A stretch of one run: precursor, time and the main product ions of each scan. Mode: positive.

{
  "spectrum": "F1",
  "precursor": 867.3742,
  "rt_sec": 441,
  "data": [[97.9830,0.03],[202.0777,1.00],[203.0852,0.14],[279.8129,0.03],[375.6993,0.03],[397.0365,0.07],[462.3393,0.03],[645.5856,0.03],[691.3433,0.09],[796.5620,0.03],[867.3740,0.36]]
}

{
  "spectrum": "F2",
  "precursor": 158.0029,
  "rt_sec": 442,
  "data": [[78.9970,0.04],[97.0076,0.10],[106.9919,0.31],[120.0236,0.02],[125.0025,1.00],[130.0081,0.06],[148.0186,0.21],[158.0028,0.12]]
}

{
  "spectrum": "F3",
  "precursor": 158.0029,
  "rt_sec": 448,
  "data": [[78.9970,0.04],[97.0075,0.12],[106.9919,0.32],[125.0025,1.00],[130.0080,0.07],[148.0184,0.18],[158.0028,0.11]]
}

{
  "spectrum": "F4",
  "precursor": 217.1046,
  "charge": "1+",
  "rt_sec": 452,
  "data": [[111.0804,0.02],[127.0596,0.02],[159.1169,0.03],[171.1173,0.03],[175.1118,0.03],[196.9411,0.03],[202.0777,0.81],[203.0826,0.17],[217.1047,1.00]]
}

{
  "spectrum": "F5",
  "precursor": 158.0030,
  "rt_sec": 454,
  "data": [[78.9971,0.03],[97.0076,0.10],[102.0914,0.08],[106.9919,0.31],[125.0025,1.00],[130.0080,0.06],[148.0186,0.20],[158.0029,0.13]]
}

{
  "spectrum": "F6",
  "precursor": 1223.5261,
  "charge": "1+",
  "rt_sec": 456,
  "data": [[189.1642,0.07],[202.0777,1.00],[203.0837,0.20],[209.2492,0.04],[217.1587,0.03],[249.0195,0.03],[265.8249,0.03],[328.2107,0.03],[365.3279,0.03],[407.3314,0.07],[453.3363,0.19],[579.3687,0.18],[597.3801,0.10],[853.4506,0.09],[922.5500,0.03],[1157.0211,0.03]]
}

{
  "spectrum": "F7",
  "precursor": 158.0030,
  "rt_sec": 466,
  "data": [[46.0287,0.03],[57.0699,0.03],[78.9970,0.04],[97.0076,0.10],[102.0913,0.17],[106.9919,0.30],[120.0235,0.03],[125.0025,1.00],[130.0078,0.06],[148.0185,0.20],[158.0029,0.12]]
}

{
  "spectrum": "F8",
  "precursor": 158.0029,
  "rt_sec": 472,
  "data": [[46.0287,0.02],[57.0699,0.02],[78.9970,0.04],[97.0076,0.09],[102.0914,0.12],[106.9919,0.32],[125.0025,1.00],[130.0081,0.08],[148.0186,0.21],[158.0029,0.12]]
}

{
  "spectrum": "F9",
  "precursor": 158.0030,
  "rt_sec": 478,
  "data": [[57.0699,0.02],[78.9970,0.04],[97.0076,0.10],[102.0913,0.10],[106.9919,0.33],[125.0025,1.00],[130.0079,0.07],[148.0185,0.20],[158.0028,0.12]]
}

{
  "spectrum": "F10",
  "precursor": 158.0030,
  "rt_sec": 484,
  "data": [[57.0699,0.02],[78.9968,0.04],[97.0076,0.11],[102.0913,0.09],[106.9919,0.35],[120.0237,0.02],[125.0025,1.00],[130.0081,0.08],[148.0185,0.24],[158.0029,0.13]]
}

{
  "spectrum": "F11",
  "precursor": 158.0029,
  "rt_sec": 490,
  "data": [[57.0699,0.02],[78.9971,0.04],[97.0075,0.10],[102.0913,0.09],[106.9919,0.33],[125.0025,1.00],[130.0081,0.08],[148.0186,0.24],[158.0029,0.15]]
}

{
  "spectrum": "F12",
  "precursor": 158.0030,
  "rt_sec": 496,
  "data": [[57.0699,0.02],[78.9971,0.04],[97.0075,0.11],[102.0914,0.09],[106.9920,0.32],[125.0026,1.00],[130.0081,0.08],[148.0185,0.23],[158.0029,0.09]]
}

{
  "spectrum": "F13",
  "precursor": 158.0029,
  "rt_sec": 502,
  "data": [[78.9969,0.04],[97.0075,0.12],[102.0912,0.08],[106.9919,0.37],[125.0025,1.00],[130.0080,0.08],[148.0184,0.24],[158.0029,0.10]]
}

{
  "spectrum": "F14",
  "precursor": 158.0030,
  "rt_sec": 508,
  "data": [[57.0700,0.02],[78.9971,0.04],[97.0076,0.13],[102.0913,0.11],[106.9919,0.33],[125.0025,1.00],[130.0078,0.07],[148.0185,0.25],[158.0028,0.12]]
}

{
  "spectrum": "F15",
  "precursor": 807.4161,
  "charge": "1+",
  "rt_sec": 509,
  "data": [[172.0163,0.03],[175.1470,0.04],[202.0777,1.00],[203.0827,0.19],[214.1180,0.03],[226.1367,0.03],[328.9505,0.04],[406.7351,0.03],[412.6927,0.03],[422.1187,0.04],[437.3414,0.18],[696.5474,0.04]]
}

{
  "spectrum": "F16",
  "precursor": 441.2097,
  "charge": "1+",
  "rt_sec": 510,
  "data": [[79.0472,0.03],[101.0597,0.03],[111.9712,0.03],[123.0415,0.24],[123.1166,0.04],[137.0580,0.07],[179.0677,0.06],[197.0787,0.06],[202.0777,1.00],[203.0823,0.15],[237.1103,0.05],[251.1262,0.06],[253.1421,0.04],[311.1469,0.08],[441.2091,0.16]]
}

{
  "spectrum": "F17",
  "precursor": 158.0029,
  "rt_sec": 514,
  "data": [[78.9970,0.03],[97.0076,0.11],[102.0913,0.08],[106.9919,0.33],[120.0234,0.03],[125.0025,1.00],[130.0079,0.09],[148.0186,0.21],[158.0029,0.11]]
}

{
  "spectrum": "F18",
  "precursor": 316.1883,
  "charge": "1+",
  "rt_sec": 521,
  "data": [[92.0826,0.04],[154.9509,0.04],[202.0777,1.00],[203.0813,0.18],[256.2637,0.09],[282.9035,0.03],[293.2580,0.04],[302.0644,0.04],[316.1880,0.35]]
}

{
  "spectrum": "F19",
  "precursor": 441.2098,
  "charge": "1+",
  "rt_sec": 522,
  "data": [[53.9923,0.03],[55.9329,0.03],[95.0857,0.04],[121.0624,0.06],[123.0418,0.22],[123.0804,0.04],[137.0573,0.18],[177.0892,0.04],[179.0678,0.06],[181.0838,0.09],[195.0985,0.04],[197.0785,0.05],[202.0777,1.00],[203.0806,0.21],[237.1105,0.05],[251.1255,0.07],[311.1470,0.09],[441.2094,0.18]]
}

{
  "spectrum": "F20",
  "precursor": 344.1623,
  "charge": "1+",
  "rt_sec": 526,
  "data": [[51.0300,0.03],[62.0277,0.03],[109.1013,0.03],[115.0752,0.04],[123.0417,0.04],[137.0598,0.39],[190.9694,0.04],[192.9161,0.03],[197.0786,0.03],[202.0777,1.00],[203.0838,0.13],[226.1117,0.08],[325.1796,0.30]]
}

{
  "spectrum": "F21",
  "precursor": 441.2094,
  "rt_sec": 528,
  "data": [[75.9042,0.03],[80.8926,0.03],[107.0611,0.03],[109.0648,0.03],[121.0622,0.03],[123.0416,0.15],[136.8528,0.03],[137.0575,0.11],[139.0746,0.03],[164.0802,0.04],[165.0543,0.02],[181.0837,0.04],[186.1612,0.03],[197.0785,0.05],[202.0777,1.00],[203.0812,0.17],[237.1097,0.04],[260.0643,0.05],[260.7711,0.03],[271.0596,0.13],[272.0635,0.19],[295.1535,0.03],[311.1474,0.09],[358.1456,0.03],[420.7651,0.02],[441.2095,0.12]]
}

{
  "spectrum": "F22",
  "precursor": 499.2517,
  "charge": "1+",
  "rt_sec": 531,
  "data": [[66.0565,0.03],[123.0417,0.13],[137.0572,0.07],[177.0880,0.03],[181.0838,0.10],[197.0781,0.06],[202.0777,1.00],[203.0828,0.22],[211.0947,0.03],[215.1073,0.03],[233.0634,0.03],[237.1095,0.05],[251.1606,0.04],[295.1520,0.04],[309.1663,0.05],[369.1878,0.06],[499.2509,0.17]]
}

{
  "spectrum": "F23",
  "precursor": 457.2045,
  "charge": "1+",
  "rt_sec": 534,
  "data": [[50.9608,0.03],[59.0354,0.03],[76.9655,0.03],[121.0624,0.09],[123.0417,0.23],[137.0575,0.31],[164.0814,0.04],[179.0681,0.03],[197.0789,0.06],[202.0777,1.00],[203.0814,0.14],[223.1540,0.03],[267.1209,0.03],[325.2507,0.03],[372.1676,0.03],[457.2051,0.06]]
}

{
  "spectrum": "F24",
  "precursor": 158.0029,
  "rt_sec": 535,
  "data": [[57.0699,0.03],[78.9969,0.05],[97.0076,0.12],[102.0913,0.09],[106.9919,0.31],[120.0235,0.04],[125.0025,1.00],[130.0078,0.09],[148.0185,0.27],[158.0027,0.13]]
}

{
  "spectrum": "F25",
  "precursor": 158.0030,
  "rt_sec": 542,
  "data": [[78.9971,0.03],[97.0075,0.12],[102.0913,0.12],[106.9920,0.28],[125.0025,1.00],[130.0081,0.08],[148.0185,0.24],[158.0028,0.15]]
}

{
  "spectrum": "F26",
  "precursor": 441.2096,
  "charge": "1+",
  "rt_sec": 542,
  "data": [[55.0111,0.03],[86.9917,0.02],[123.0418,0.11],[123.0802,0.03],[137.0574,0.08],[202.0777,1.00],[203.0819,0.15],[216.1960,0.02],[237.1093,0.03],[247.7213,0.03],[251.1269,0.03],[256.8802,0.02],[311.1468,0.07],[367.4089,0.03],[441.2095,0.11]]
}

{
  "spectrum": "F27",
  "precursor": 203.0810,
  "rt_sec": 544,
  "data": [[48.9519,0.06],[99.0441,0.07],[107.0855,0.12],[119.0854,0.14],[121.1012,0.07],[133.1013,0.11],[145.1013,0.11],[147.1167,0.10],[157.1005,0.05],[161.0960,0.10],[161.1325,0.12],[175.1118,0.13],[175.1918,0.05],[185.1324,0.10],[203.0820,1.00]]
}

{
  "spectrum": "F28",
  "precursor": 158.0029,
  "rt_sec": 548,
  "data": [[57.0698,0.03],[97.0075,0.14],[102.0914,0.14],[106.9919,0.34],[120.0240,0.02],[125.0025,1.00],[130.0080,0.07],[148.0185,0.27],[158.0030,0.10]]
}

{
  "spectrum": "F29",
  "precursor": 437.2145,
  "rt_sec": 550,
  "data": [[123.0417,0.04],[123.0807,0.07],[193.0840,0.05],[202.0777,1.00],[203.0823,0.16],[217.2353,0.03],[279.1939,0.03],[377.1963,0.04],[437.2191,0.26]]
}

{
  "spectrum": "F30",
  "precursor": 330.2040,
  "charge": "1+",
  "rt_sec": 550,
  "data": [[159.1072,0.04],[169.0858,0.07],[202.0777,1.00],[203.0811,0.18],[234.7721,0.04],[299.3014,0.04]]
}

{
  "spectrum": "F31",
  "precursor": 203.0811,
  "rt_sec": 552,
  "data": [[47.9316,0.06],[95.0855,0.07],[119.0856,0.07],[121.1015,0.05],[133.1015,0.12],[145.1005,0.08],[147.1170,0.10],[157.1012,0.09],[159.1168,0.06],[161.0962,0.06],[161.1326,0.15],[175.1117,0.09],[185.1325,0.15],[203.0817,1.00]]
}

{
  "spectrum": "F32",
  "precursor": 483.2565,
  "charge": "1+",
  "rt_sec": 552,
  "data": [[81.0409,0.03],[82.9417,0.03],[117.9620,0.03],[123.0417,0.11],[123.0808,0.06],[137.0572,0.06],[177.0888,0.05],[179.1052,0.04],[181.0836,0.06],[202.0777,1.00],[203.0808,0.14],[235.1302,0.07],[236.0274,0.03],[237.1098,0.10],[252.1793,0.03],[281.9202,0.03],[353.1943,0.06],[409.2190,0.03],[483.2554,0.30]]
}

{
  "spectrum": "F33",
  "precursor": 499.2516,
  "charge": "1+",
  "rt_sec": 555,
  "data": [[123.0418,0.12],[123.0804,0.03],[137.0575,0.05],[181.0836,0.04],[202.0777,1.00],[203.0831,0.16],[216.9147,0.03],[223.0938,0.04],[282.3444,0.03],[289.2596,0.03],[295.1525,0.06],[341.1787,0.03],[369.1892,0.07],[413.2630,0.03],[499.2495,0.16]]
}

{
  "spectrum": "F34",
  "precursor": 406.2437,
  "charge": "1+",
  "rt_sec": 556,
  "data": [[80.0903,0.03],[153.0366,0.03],[199.0083,0.03],[202.0777,1.00],[203.0839,0.16],[325.8308,0.04],[400.1414,0.03]]
}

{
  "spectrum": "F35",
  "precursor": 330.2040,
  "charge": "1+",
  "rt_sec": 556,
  "data": [[55.9835,0.03],[59.9086,0.03],[102.0548,0.05],[202.0777,1.00],[203.0817,0.19],[217.0029,0.03],[244.0124,0.03],[330.2053,0.15]]
}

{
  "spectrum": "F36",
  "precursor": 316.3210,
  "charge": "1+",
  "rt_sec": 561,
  "data": [[50.9912,0.02],[116.8956,0.03],[117.9645,0.02],[133.0541,0.02],[162.8093,0.02],[202.0777,1.00],[203.0828,0.15],[227.2447,0.02],[254.1791,0.03],[280.2365,0.04],[301.1165,0.02],[316.3210,0.50]]
}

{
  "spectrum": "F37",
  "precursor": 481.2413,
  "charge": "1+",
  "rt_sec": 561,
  "data": [[123.0417,0.08],[137.0570,0.03],[186.0541,0.03],[192.7964,0.02],[195.9591,0.02],[202.0777,1.00],[203.0823,0.16],[235.1301,0.02],[237.1098,0.06],[291.1569,0.03],[336.7892,0.02],[351.1793,0.04],[368.7662,0.03],[417.1581,0.02],[481.2411,0.20]]
}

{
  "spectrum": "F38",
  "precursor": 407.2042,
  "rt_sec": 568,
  "data": [[71.0856,0.03],[78.0660,0.02],[96.0200,0.03],[97.0650,0.03],[115.0747,0.03],[120.8399,0.03],[123.0417,0.06],[123.0806,0.04],[137.0568,0.03],[179.1068,0.02],[182.0136,0.02],[193.0835,0.02],[202.0777,1.00],[203.0831,0.14],[235.1313,0.03],[277.1414,0.09],[347.1835,0.06],[347.2177,0.03],[365.1513,0.03],[407.2047,0.35]]
}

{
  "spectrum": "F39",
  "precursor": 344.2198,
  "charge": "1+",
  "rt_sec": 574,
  "data": [[67.0300,0.02],[74.0041,0.02],[138.9545,0.02],[202.0777,0.79],[203.0811,0.12],[344.2197,1.00]]
}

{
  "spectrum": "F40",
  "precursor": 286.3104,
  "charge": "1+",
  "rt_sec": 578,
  "data": [[59.0493,0.03],[62.0599,0.04],[87.9253,0.03],[88.9733,0.03],[101.0603,0.03],[123.0803,0.05],[151.0295,0.03],[155.0039,0.03],[179.0076,0.02],[184.8406,0.02],[202.0777,0.90],[203.0826,0.12],[268.2998,0.04],[286.3106,1.00]]
}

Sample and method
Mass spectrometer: Orbitrap Exploris 480
Run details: method: Pos mode, MS2, Orbitrap Exploris 480, C18; run type: blank
Project: DOM Interlab Ring Trial LCMS - Lab 26
